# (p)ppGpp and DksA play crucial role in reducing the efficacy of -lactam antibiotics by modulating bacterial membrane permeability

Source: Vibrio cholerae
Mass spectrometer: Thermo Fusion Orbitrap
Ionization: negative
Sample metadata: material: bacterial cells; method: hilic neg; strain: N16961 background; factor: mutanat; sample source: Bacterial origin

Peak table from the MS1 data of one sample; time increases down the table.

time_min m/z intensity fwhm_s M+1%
16.82 270.2158 5.2e3 246 -
16.82 426.8777 5.2e3 168 -
16.82 94.0296 4.6e3 68 -
16.85 184.9943 5.3e3 401 -
16.88 670.8378 6.2e3 75 -
16.88 144.0453 4.9e3 9 -
16.91 98.9667 5.2e4 14 -
16.91 192.9586 1.6e4 445 -
16.94 143.0712 3.6e4 26 -
16.96 105.0192 2.7e4 74 -
16.96 686.8115 5.3e3 55 -
16.96 336.7782 4.6e3 46 -
16.96 352.9193 4.5e3 99 -
17.02 85.0293 6.2e3 56 -
17.02 112.0402 6.0e3 123 -
17.02 324.9821 4.6e3 25 -
17.05 230.9235 8.5e3 37 -
17.05 406.9496 4.9e3 40 -
17.08 648.7909 5.3e3 60 -
17.08 510.9344 4.8e3 39 -
17.11 120.0382 2.4e4 601 -
17.11 241.1810 7.0e3 161 -
17.11 127.0763 5.9e3 186 -
17.11 150.9479 5.4e3 108 -
17.14 101.0242 4.3e4 33 7
17.14 314.9803 1.3e4 422 -
17.17 98.9667 4.8e4 18 -
17.23 134.0471 4.0e4 40 -
17.23 174.9924 4.0e4 37 -
17.23 157.0869 3.7e4 48 -
17.23 408.9116 1.5e4 580 -
17.23 113.0242 9.7e3 537 -
17.23 176.9810 5.1e3 139 -
17.23 317.2196 4.9e3 42 -
17.23 211.1340 4.6e3 37 -
17.26 98.0246 3.2e4 74 -
17.26 295.1722 6.2e3 90 -
17.29 134.9436 3.3e4 7 -
17.29 240.9164 8.6e3 309 -
17.29 257.1985 5.3e3 35 -
17.32 127.0011 3.5e4 58 -
17.35 176.9359 4.5e3 72 -
17.38 98.9667 4.6e4 9 -
17.38 143.0712 3.4e4 62 -
17.40 99.0086 8.6e3 30 -
17.40 151.0399 6.4e3 62 -
17.43 141.0919 5.6e3 139 -
17.43 324.9821 5.0e3 40 -
17.43 221.0667 4.8e3 151 -
17.43 199.0976 4.7e3 51 -
17.46 416.8413 5.6e3 19 -
17.46 420.7213 4.6e3 95 -
17.49 348.7863 5.1e3 91 -
17.49 299.0067 4.9e3 65 -
17.49 524.7716 4.7e3 30 -
17.58 116.9723 4.9e4 21 -
17.58 129.0556 3.7e4 47 -
17.58 394.8784 9.7e3 320 -
17.61 134.0471 4.2e4 23 -
17.61 203.0231 8.8e3 42 -
17.61 140.0352 4.9e3 18 -
17.64 98.9667 5.0e4 25 -
17.67 532.8422 5.0e3 35 -
17.70 490.7743 5.4e3 53 -
17.70 590.8141 4.6e3 93 -
17.70 240.9523 4.5e3 19 -
17.73 134.9437 3.2e4 7 -
17.79 110.8989 3.5e4 62 -
17.79 143.9913 5.0e3 65 -
17.79 257.2399 4.7e3 16 -
17.79 250.9818 4.5e3 62 -
17.82 116.9723 4.9e4 25 -
17.82 129.0192 5.0e3 77 -
17.85 108.9018 5.2e4 39 -
17.85 141.0556 5.3e3 93 -
17.85 96.9599 5.0e3 56 -
17.87 127.0147 7.8e3 279 -
17.87 550.7956 5.0e3 42 -
17.90 98.9667 5.1e4 7 -
17.90 174.9924 3.9e4 116 -
17.93 134.0471 3.6e4 19 -
17.93 102.0195 1.1e4 237 -
17.93 125.9001 5.3e3 21 -
17.96 101.0242 4.7e4 18 -
17.96 129.0556 3.5e4 25 -
17.96 127.0011 3.5e4 30 -
17.96 114.0195 1.6e4 327 -
17.96 435.2699 5.0e3 55 -
17.99 157.0507 4.5e3 83 -
18.02 171.1026 3.7e4 342 -
18.02 88.0038 8.1e3 46 -
18.02 123.0279 5.8e3 102 -
18.02 420.7214 4.6e3 39 -
18.05 426.8007 4.9e3 18 -
18.08 101.0242 5.0e4 9 -
18.08 380.8895 5.3e3 44 -
18.08 506.7482 4.8e3 74 -
18.14 201.0255 4.7e4 99 -
18.14 110.0358 8.6e3 51 -
18.14 94.0296 5.7e3 70 -
